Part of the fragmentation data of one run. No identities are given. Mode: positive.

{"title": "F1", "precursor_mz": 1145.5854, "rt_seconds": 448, "peakList": [[204.090,21],[230.116,32],[230.156,23],[245.110,60],[258.149,24],[261.124,29],[308.200,36],[340.155,21],[344.182,52],[345.181,47],[369.214,28],[370.185,21],[373.173,21],[383.229,25],[392.226,25],[395.261,21],[438.199,21],[454.300,24],[472.225,26],[485.266,21],[496.311,25],[525.144,24],[539.289,42],[544.261,76],[545.256,30],[583.312,28],[586.320,22],[645.247,23],[648.342,31],[653.377,72],[696.259,23],[869.271,22],[904.402,21],[1046.527,43],[1046.574,21],[1145.588,999]]}

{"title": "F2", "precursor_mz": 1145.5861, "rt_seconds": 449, "peakList": [[132.063,20],[229.149,30],[244.126,27],[245.117,32],[248.131,17],[274.101,18],[275.036,18],[288.117,16],[316.145,17],[344.179,17],[360.195,21],[430.296,21],[440.234,18],[443.216,18],[465.306,20],[472.244,33],[500.307,22],[522.275,17],[539.286,25],[540.294,22],[544.269,58],[545.259,21],[579.289,29],[583.331,31],[607.342,20],[622.287,21],[648.301,23],[652.369,18],[668.245,18],[694.331,16],[757.345,17],[782.457,21],[827.424,17],[1063.458,18],[1140.885,18],[1145.593,999]]}

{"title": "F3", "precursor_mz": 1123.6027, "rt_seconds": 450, "peakList": [[227.103,75],[245.115,64],[247.131,83],[295.165,516],[296.169,62],[314.182,120],[344.181,795],[345.181,132],[346.184,57],[392.217,538],[393.195,56],[393.221,89],[394.230,58],[454.223,74],[455.222,66],[455.264,168],[472.242,332],[473.239,116],[511.290,281],[512.298,101],[539.285,999],[540.289,324],[541.285,59],[544.261,83],[545.274,62],[555.330,59],[583.322,437],[584.326,236],[585.326,96],[624.378,167],[652.370,713],[653.375,296],[780.429,190],[781.429,129],[926.508,64],[927.521,67]]}

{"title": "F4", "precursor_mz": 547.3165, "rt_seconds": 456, "peakList": [[116.036,88],[116.072,522],[119.088,374],[120.090,99],[135.079,291],[147.075,87],[183.150,105],[211.107,322],[215.142,233],[229.153,152],[230.110,114],[233.131,234],[234.138,86],[239.216,245],[241.079,112],[244.095,154],[244.135,130],[245.115,999],[246.121,185],[267.207,128],[281.137,139],[305.134,122],[314.183,95],[326.135,147],[342.178,221],[343.164,259],[363.187,83],[426.204,108],[436.187,91],[454.191,477],[455.196,197],[455.268,170],[456.256,83],[472.275,91],[544.270,401],[545.273,389]]}

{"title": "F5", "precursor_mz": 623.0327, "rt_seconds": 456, "peakList": [[125.995,39],[269.939,41],[274.933,33],[287.947,42],[289.943,80],[290.927,41],[291.943,38],[292.922,41],[329.959,47],[331.952,98],[333.951,32],[351.958,103],[353.954,50],[373.963,34],[393.968,212],[395.967,42],[411.983,36],[413.974,127],[415.972,113],[455.987,171],[457.986,50],[475.993,227],[476.995,39],[477.989,355],[478.986,65],[540.006,999],[541.007,134],[558.017,340],[559.020,48],[623.032,864]]}

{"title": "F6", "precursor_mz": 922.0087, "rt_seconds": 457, "peakList": [[203.099,63],[206.098,58],[211.126,67],[215.142,117],[227.110,64],[228.086,59],[229.156,163],[230.113,73],[244.127,143],[245.113,102],[253.141,53],[260.126,57],[274.091,61],[286.106,53],[292.097,53],[293.149,68],[307.244,56],[342.143,66],[343.198,74],[344.191,56],[350.190,53],[357.117,66],[375.137,76],[460.215,57],[509.212,54],[509.288,56],[522.310,58],[543.193,54],[544.237,58],[544.279,74],[545.276,78],[626.255,58],[690.295,54],[790.012,72],[867.013,55],[922.008,999]]}

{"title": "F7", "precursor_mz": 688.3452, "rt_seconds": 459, "peakList": [[116.073,159],[136.074,38],[166.085,38],[183.151,563],[184.151,78],[211.144,385],[212.099,70],[213.156,34],[223.105,32],[229.156,181],[230.117,63],[230.158,58],[243.139,34],[244.132,66],[250.073,33],[267.089,31],[268.073,275],[269.073,86],[270.147,38],[279.089,63],[281.153,31],[326.208,215],[327.191,36],[335.151,999],[336.155,141],[360.198,40],[363.145,480],[364.152,137],[365.144,38],[437.199,42],[455.157,31],[460.194,62],[461.193,33],[510.205,33],[534.210,38],[544.263,44]]}

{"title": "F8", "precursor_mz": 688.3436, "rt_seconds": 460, "peakList": [[116.070,59],[117.079,43],[147.083,52],[183.113,41],[183.150,820],[184.110,37],[184.158,124],[186.128,41],[203.101,67],[211.145,622],[212.148,93],[217.082,105],[217.117,39],[227.107,37],[229.119,49],[229.155,270],[230.114,63],[244.128,77],[249.167,43],[268.071,361],[269.072,124],[279.092,47],[284.129,40],[311.123,37],[313.136,39],[314.155,41],[326.203,205],[333.138,52],[335.150,999],[336.151,300],[363.144,608],[364.142,98],[376.196,35],[440.217,39],[460.209,63],[544.266,44]]}

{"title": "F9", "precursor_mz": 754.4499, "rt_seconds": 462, "peakList": [[147.079,73],[169.132,103],[171.115,33],[173.093,39],[174.136,59],[187.106,37],[188.133,46],[189.144,32],[197.133,122],[198.128,34],[211.139,55],[215.139,61],[217.134,36],[226.117,66],[229.151,74],[244.128,999],[245.127,198],[259.216,31],[287.213,210],[288.210,80],[289.216,33],[315.205,722],[316.209,125],[317.220,58],[326.199,41],[343.189,32],[344.182,79],[411.237,45],[412.259,175],[440.257,160],[486.265,64],[487.264,31],[505.283,33],[511.325,183],[544.267,45],[752.298,31]]}

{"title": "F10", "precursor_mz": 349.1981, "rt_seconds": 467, "peakList": [[96.999,54],[105.048,53],[120.082,134],[131.056,57],[136.059,62],[137.102,55],[154.160,415],[155.165,54],[176.141,112],[188.146,72],[200.163,999],[201.168,150],[207.102,115],[213.162,56],[219.100,63],[221.220,58],[223.235,53],[226.107,54],[233.112,53],[234.124,103],[235.126,53],[278.286,173],[291.057,52],[292.181,59],[294.995,52],[304.292,77],[305.201,67],[311.237,72],[323.231,53],[347.255,70],[349.196,332]]}

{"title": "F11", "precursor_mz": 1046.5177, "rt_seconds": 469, "peakList": [[147.077,89],[149.071,51],[159.073,49],[189.100,59],[213.098,44],[226.118,47],[227.102,49],[229.155,157],[230.154,62],[245.114,129],[261.118,104],[303.111,61],[320.170,72],[360.193,63],[364.131,74],[417.220,65],[439.191,51],[464.289,57],[530.237,68],[539.284,77],[544.265,452],[545.268,84],[546.277,64],[551.229,44],[560.186,45],[583.331,110],[590.306,64],[731.305,46],[798.324,84],[1042.550,61],[1043.530,51],[1046.517,999]]}

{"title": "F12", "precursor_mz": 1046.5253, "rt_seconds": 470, "peakList": [[215.140,43],[229.161,53],[230.112,57],[245.117,104],[284.123,27],[288.146,27],[314.172,30],[333.088,28],[344.176,34],[355.168,30],[367.133,27],[373.163,42],[416.160,28],[425.203,29],[431.223,32],[464.285,38],[486.262,32],[524.302,33],[526.242,33],[530.250,65],[539.289,31],[540.207,35],[542.273,38],[544.271,300],[545.278,101],[549.255,48],[583.307,36],[583.344,32],[586.272,27],[598.357,28],[659.337,27],[688.293,46],[720.313,27],[798.331,36],[827.434,34],[1046.514,999]]}

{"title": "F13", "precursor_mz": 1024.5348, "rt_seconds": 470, "peakList": [[148.062,78],[187.109,67],[245.114,521],[295.165,739],[296.170,121],[314.182,197],[342.179,132],[343.193,74],[355.159,207],[356.146,62],[373.167,251],[375.174,62],[392.218,502],[393.222,177],[455.270,144],[456.271,53],[472.300,162],[486.266,152],[511.290,307],[512.290,108],[513.300,54],[522.283,251],[523.290,62],[539.286,999],[540.287,245],[541.294,77],[544.268,116],[545.265,68],[583.324,363],[584.328,96],[652.370,420],[653.378,264],[669.400,86],[780.446,101],[781.429,86],[827.456,102]]}

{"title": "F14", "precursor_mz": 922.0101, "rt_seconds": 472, "peakList": [[155.082,54],[169.143,109],[219.132,64],[229.158,124],[230.116,63],[244.138,141],[245.120,121],[251.125,55],[263.138,75],[274.093,67],[279.179,56],[283.137,56],[288.120,67],[315.155,61],[326.014,60],[326.213,109],[327.122,62],[340.107,66],[357.213,56],[373.229,60],[398.163,58],[411.186,67],[425.227,54],[455.264,70],[464.284,90],[475.101,55],[475.207,67],[484.056,54],[486.257,86],[516.219,55],[544.263,182],[789.994,106],[820.310,102],[919.454,62],[920.351,81],[922.017,999]]}

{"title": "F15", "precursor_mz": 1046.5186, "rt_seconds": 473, "peakList": [[197.125,13],[203.099,13],[227.106,16],[229.160,18],[244.129,24],[245.113,37],[258.109,12],[275.107,12],[295.163,11],[302.177,12],[313.149,12],[326.205,13],[334.113,11],[341.182,11],[344.182,27],[357.105,12],[437.186,12],[455.260,17],[530.246,15],[533.279,12],[537.169,12],[539.294,19],[544.263,106],[545.274,19],[546.301,12],[603.292,11],[606.316,16],[652.406,11],[653.260,14],[733.391,11],[774.426,13],[849.420,19],[917.465,16],[1042.477,12],[1044.427,14],[1046.520,999]]}

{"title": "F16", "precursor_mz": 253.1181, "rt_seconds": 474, "peakList": [[112.042,645],[115.046,65],[122.022,129],[126.133,50],[140.035,599],[141.039,130],[151.057,50],[163.042,51],[165.065,58],[189.087,48],[189.105,93],[207.112,999],[208.123,243],[210.109,87]]}

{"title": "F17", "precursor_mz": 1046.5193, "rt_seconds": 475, "peakList": [[147.077,13],[213.126,11],[229.155,22],[244.134,31],[245.117,45],[246.141,10],[288.116,10],[329.192,14],[340.159,10],[341.177,10],[345.195,11],[373.160,10],[415.190,11],[420.186,11],[427.207,11],[472.297,10],[476.126,12],[486.201,11],[530.244,18],[538.211,10],[544.266,78],[545.268,51],[546.272,13],[557.230,10],[572.300,12],[577.241,12],[583.328,13],[646.336,14],[653.370,11],[749.332,11],[802.403,10],[802.438,12],[803.408,14],[1043.574,15],[1044.620,10],[1046.523,999]]}

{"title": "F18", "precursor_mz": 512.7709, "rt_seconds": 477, "peakList": [[130.067,48],[170.120,127],[171.148,60],[181.098,80],[183.149,62],[188.143,155],[207.119,84],[215.144,73],[217.134,326],[218.135,59],[229.159,70],[233.163,150],[245.117,999],[246.108,83],[246.125,96],[267.088,62],[283.122,114],[288.122,88],[295.163,141],[314.189,78],[342.182,58],[356.152,61],[357.175,50],[358.213,267],[374.165,79],[392.215,58],[425.215,67],[427.253,59],[440.141,53],[452.199,53],[455.265,122],[464.274,67],[472.300,115],[480.280,71],[486.272,70],[510.329,52]]}

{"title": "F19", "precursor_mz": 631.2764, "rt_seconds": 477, "peakList": [[97.107,25],[132.100,80],[156.088,31],[164.046,27],[169.136,32],[183.096,81],[183.145,31],[184.075,155],[185.080,33],[188.068,88],[195.079,26],[199.108,35],[201.121,28],[211.150,26],[223.071,35],[229.097,999],[229.154,54],[230.101,132],[231.117,37],[241.083,90],[242.081,30],[255.151,56],[258.110,133],[259.112,102],[264.090,32],[266.137,31],[276.117,51],[277.131,24],[283.147,49],[312.153,32],[326.182,35],[329.172,26],[356.162,44],[360.181,30],[485.214,43],[487.252,25]]}

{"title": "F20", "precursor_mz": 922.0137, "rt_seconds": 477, "peakList": [[120.083,62],[153.055,48],[173.097,46],[229.155,203],[230.111,48],[244.135,67],[245.109,86],[272.145,46],[275.093,45],[279.165,58],[318.149,46],[320.157,54],[321.137,58],[326.213,56],[327.187,49],[328.134,57],[344.177,61],[365.210,54],[372.148,64],[411.181,52],[425.155,47],[429.185,64],[435.104,48],[459.170,46],[478.226,46],[503.301,52],[522.286,46],[544.264,208],[545.271,84],[665.331,45],[678.323,52],[919.298,72],[920.436,56],[922.014,999]]}

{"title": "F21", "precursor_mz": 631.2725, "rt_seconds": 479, "peakList": [[130.052,88],[132.102,42],[147.076,51],[159.083,32],[183.095,57],[183.159,33],[184.077,227],[185.074,27],[188.073,43],[197.133,33],[201.130,32],[213.091,50],[223.069,46],[226.120,30],[229.097,999],[229.157,47],[230.102,149],[236.140,30],[240.095,65],[241.080,124],[244.126,27],[257.094,45],[257.159,27],[258.109,163],[259.108,39],[263.134,32],[276.121,100],[283.142,53],[284.173,44],[328.168,59],[356.164,32],[372.148,43],[375.190,34],[464.285,35],[485.146,30],[486.204,31]]}

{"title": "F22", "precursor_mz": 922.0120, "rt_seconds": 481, "peakList": [[229.157,77],[244.081,45],[244.130,64],[288.129,40],[310.105,37],[334.112,32],[344.181,46],[353.150,33],[368.186,32],[375.110,34],[390.153,53],[392.184,35],[416.187,33],[428.209,50],[485.222,36],[544.267,105],[545.283,36],[546.288,32],[558.189,33],[827.428,65],[919.297,43],[922.012,999]]}

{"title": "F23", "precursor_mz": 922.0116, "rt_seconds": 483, "peakList": [[120.080,34],[136.074,35],[183.153,51],[187.107,45],[211.151,35],[212.105,46],[219.072,34],[227.106,77],[229.156,47],[230.115,41],[244.129,101],[245.116,45],[260.112,38],[296.204,34],[298.138,33],[299.119,45],[302.176,38],[312.130,37],[331.164,33],[345.186,36],[348.188,34],[360.190,55],[414.187,53],[428.208,33],[489.293,37],[491.257,65],[514.290,39],[525.194,34],[544.269,139],[789.985,55],[824.236,35],[917.442,35],[922.015,999]]}

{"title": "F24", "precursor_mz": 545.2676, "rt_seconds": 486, "peakList": [[120.089,134],[133.031,103],[137.078,128],[155.083,85],[159.087,139],[170.058,96],[173.098,86],[184.071,127],[211.071,88],[211.111,122],[211.143,113],[217.064,96],[225.139,123],[228.140,86],[229.161,147],[241.148,92],[244.094,159],[244.137,106],[245.091,92],[245.129,101],[301.214,91],[310.100,124],[325.143,103],[336.139,87],[343.160,171],[358.192,91],[367.120,97],[376.187,87],[386.171,93],[400.194,98],[412.169,101],[454.205,174],[455.188,86],[486.235,96],[499.241,142],[545.273,999]]}

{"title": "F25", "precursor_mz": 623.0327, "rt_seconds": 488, "peakList": [[125.994,58],[245.937,37],[269.936,49],[287.946,53],[289.943,81],[290.929,54],[329.958,43],[331.952,105],[351.958,94],[352.941,40],[353.955,48],[373.961,51],[393.969,224],[411.978,45],[413.976,127],[415.972,133],[455.990,162],[457.983,60],[475.993,222],[477.990,415],[478.985,47],[540.006,999],[541.009,137],[558.016,311],[559.022,44],[623.032,976]]}

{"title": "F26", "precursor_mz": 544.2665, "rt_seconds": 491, "peakList": [[112.043,50],[121.106,41],[129.063,41],[130.053,44],[133.056,48],[140.132,55],[142.070,42],[167.086,44],[170.061,58],[170.092,43],[193.102,68],[211.142,72],[224.135,43],[224.169,58],[235.085,48],[243.080,41],[244.091,139],[252.071,57],[258.088,47],[265.144,63],[272.054,43],[273.085,41],[296.196,58],[305.139,94],[348.293,41],[356.201,44],[384.141,41],[454.197,108],[455.262,46],[544.269,999]]}

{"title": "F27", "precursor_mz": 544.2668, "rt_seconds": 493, "peakList": [[98.061,37],[116.072,127],[118.088,34],[120.083,59],[133.060,45],[135.076,34],[158.064,31],[167.080,32],[170.062,37],[185.068,59],[189.154,31],[191.175,44],[205.079,31],[211.114,76],[226.085,31],[233.128,31],[244.093,82],[254.158,31],[280.150,34],[281.133,30],[283.036,32],[299.200,33],[305.146,32],[343.159,116],[361.224,31],[388.099,45],[397.161,34],[398.165,35],[425.854,30],[426.179,31],[454.191,128],[499.256,45],[542.307,49],[544.267,999]]}

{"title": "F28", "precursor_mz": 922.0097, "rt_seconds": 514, "peakList": [[169.092,40],[198.018,38],[212.105,56],[223.106,33],[229.158,35],[244.132,32],[269.117,34],[270.112,35],[277.881,34],[296.112,34],[314.149,35],[315.186,33],[366.105,32],[435.148,32],[442.213,39],[472.310,46],[480.152,41],[503.210,57],[522.302,38],[544.272,151],[545.269,81],[550.498,59],[620.201,39],[656.275,37],[723.271,39],[908.357,32],[922.010,999]]}

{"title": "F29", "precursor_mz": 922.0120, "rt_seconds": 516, "peakList": [[183.153,72],[184.079,71],[193.090,48],[211.142,50],[226.164,49],[229.155,104],[274.002,45],[294.190,45],[312.114,65],[314.174,45],[366.166,61],[408.180,55],[472.296,54],[522.287,70],[544.267,182],[545.280,81],[546.256,88],[587.536,45],[592.264,49],[804.408,46],[922.013,999]]}

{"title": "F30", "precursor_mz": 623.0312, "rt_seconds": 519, "peakList": [[287.943,39],[289.943,62],[291.942,35],[331.953,119],[333.950,32],[349.958,38],[351.958,83],[373.966,47],[391.973,34],[393.968,209],[395.966,54],[413.975,111],[415.971,108],[455.990,182],[457.984,59],[475.997,207],[477.990,400],[478.990,36],[540.006,929],[541.009,73],[558.017,312],[559.023,56],[623.032,999]]}

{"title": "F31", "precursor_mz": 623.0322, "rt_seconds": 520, "peakList": [[125.994,36],[247.931,37],[269.935,36],[287.945,45],[289.948,59],[291.937,38],[329.959,51],[331.951,81],[333.951,37],[351.959,110],[352.945,36],[353.956,46],[373.961,64],[393.970,244],[395.969,46],[411.979,39],[413.976,148],[415.973,162],[455.988,189],[457.985,93],[475.995,178],[476.994,34],[477.989,355],[478.985,56],[540.006,999],[541.010,142],[558.015,315],[559.022,47],[623.032,938]]}

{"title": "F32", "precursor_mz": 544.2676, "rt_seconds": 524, "peakList": [[98.026,48],[110.065,45],[144.068,46],[150.089,47],[165.052,41],[170.056,45],[183.077,40],[184.044,42],[184.102,47],[193.135,60],[196.210,40],[199.069,45],[227.142,40],[244.116,47],[245.137,55],[279.194,40],[305.135,49],[320.041,40],[320.199,40],[322.161,46],[335.237,43],[344.131,45],[371.268,40],[434.140,48],[542.248,102],[544.268,999]]}

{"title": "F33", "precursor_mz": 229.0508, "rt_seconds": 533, "peakList": [[116.059,56],[118.087,44],[124.087,63],[142.057,50],[148.092,47],[149.081,115],[155.064,50],[181.096,49],[182.084,59],[183.092,999],[184.093,136],[212.102,49]]}

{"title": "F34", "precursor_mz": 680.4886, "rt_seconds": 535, "peakList": [[95.086,39],[183.096,33],[195.118,58],[198.132,32],[203.098,38],[210.223,132],[211.229,33],[228.229,31],[229.153,59],[244.128,44],[257.128,35],[269.136,32],[270.244,999],[271.210,37],[271.246,241],[277.099,32],[297.109,34],[307.114,36],[309.111,35],[313.272,391],[314.280,36],[331.960,36],[338.178,32],[358.140,34],[395.143,32],[397.166,40],[409.235,54],[442.135,36],[447.128,33],[515.280,117],[516.274,56],[544.266,174],[545.271,79],[622.025,106],[677.315,85],[678.330,46]]}

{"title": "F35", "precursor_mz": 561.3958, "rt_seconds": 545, "peakList": [[128.083,32],[143.125,25],[149.073,27],[155.030,23],[158.081,25],[175.119,25],[183.139,23],[188.113,23],[205.080,26],[209.059,29],[229.150,43],[237.158,27],[242.131,35],[245.107,24],[263.128,29],[273.202,25],[282.096,39],[282.169,23],[282.277,84],[289.102,25],[291.149,25],[300.150,24],[306.171,25],[310.310,93],[321.261,48],[339.263,52],[344.182,43],[414.174,28],[456.281,28],[464.285,160],[465.269,39],[519.270,26],[553.193,24],[555.328,30],[559.518,82],[561.395,999]]}

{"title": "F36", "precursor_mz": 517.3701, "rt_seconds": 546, "peakList": [[104.135,22],[130.068,20],[133.099,39],[157.114,22],[164.032,20],[166.088,26],[168.034,21],[175.151,45],[199.155,22],[201.165,66],[208.066,41],[215.179,58],[229.154,29],[236.975,24],[250.115,25],[262.112,29],[264.205,21],[279.117,28],[279.898,20],[288.118,27],[294.151,20],[301.063,23],[302.149,30],[314.147,20],[321.249,31],[324.170,22],[339.274,79],[354.175,21],[379.198,21],[429.206,20],[456.226,24],[464.280,180],[465.276,36],[486.265,30],[515.292,27],[517.369,999]]}

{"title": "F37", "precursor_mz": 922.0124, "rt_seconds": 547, "peakList": [[150.935,46],[179.050,43],[183.161,42],[197.053,43],[211.142,48],[214.096,45],[244.130,60],[320.162,58],[355.142,42],[486.272,43],[544.276,172],[545.273,73],[546.273,43],[550.484,46],[552.504,43],[587.545,91],[603.148,43],[620.247,51],[788.344,43],[831.210,43],[922.010,999]]}

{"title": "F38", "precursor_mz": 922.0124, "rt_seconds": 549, "peakList": [[244.132,112],[297.153,38],[334.187,47],[373.238,43],[380.094,44],[433.199,43],[438.185,41],[453.952,47],[486.278,43],[488.196,38],[535.198,41],[544.260,181],[545.275,105],[789.969,39],[922.016,999]]}

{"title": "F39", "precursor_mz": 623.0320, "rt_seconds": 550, "peakList": [[125.994,47],[204.973,37],[269.934,46],[287.946,47],[289.943,62],[291.939,43],[311.949,35],[329.957,36],[331.952,141],[333.950,37],[349.961,37],[351.959,96],[353.953,57],[371.972,33],[373.964,39],[393.969,230],[395.967,44],[413.976,145],[415.972,147],[455.989,161],[457.980,75],[475.993,241],[477.990,389],[478.985,50],[494.003,36],[540.006,925],[541.008,105],[558.018,293],[559.017,34],[602.026,36],[623.032,999]]}

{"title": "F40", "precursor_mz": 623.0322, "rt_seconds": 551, "peakList": [[125.993,41],[287.946,37],[289.945,84],[290.929,39],[292.926,38],[311.947,49],[329.956,43],[331.953,121],[351.959,92],[353.955,41],[371.969,34],[373.963,52],[391.975,48],[393.971,226],[395.966,37],[411.979,33],[413.978,133],[415.971,126],[455.987,212],[457.983,69],[475.993,222],[477.990,377],[478.988,70],[540.006,999],[541.005,116],[558.017,358],[559.013,38],[623.031,876]]}

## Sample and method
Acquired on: maXis
Method: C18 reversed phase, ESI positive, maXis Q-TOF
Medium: BHI liquid medium
Run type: medium control
Dataset: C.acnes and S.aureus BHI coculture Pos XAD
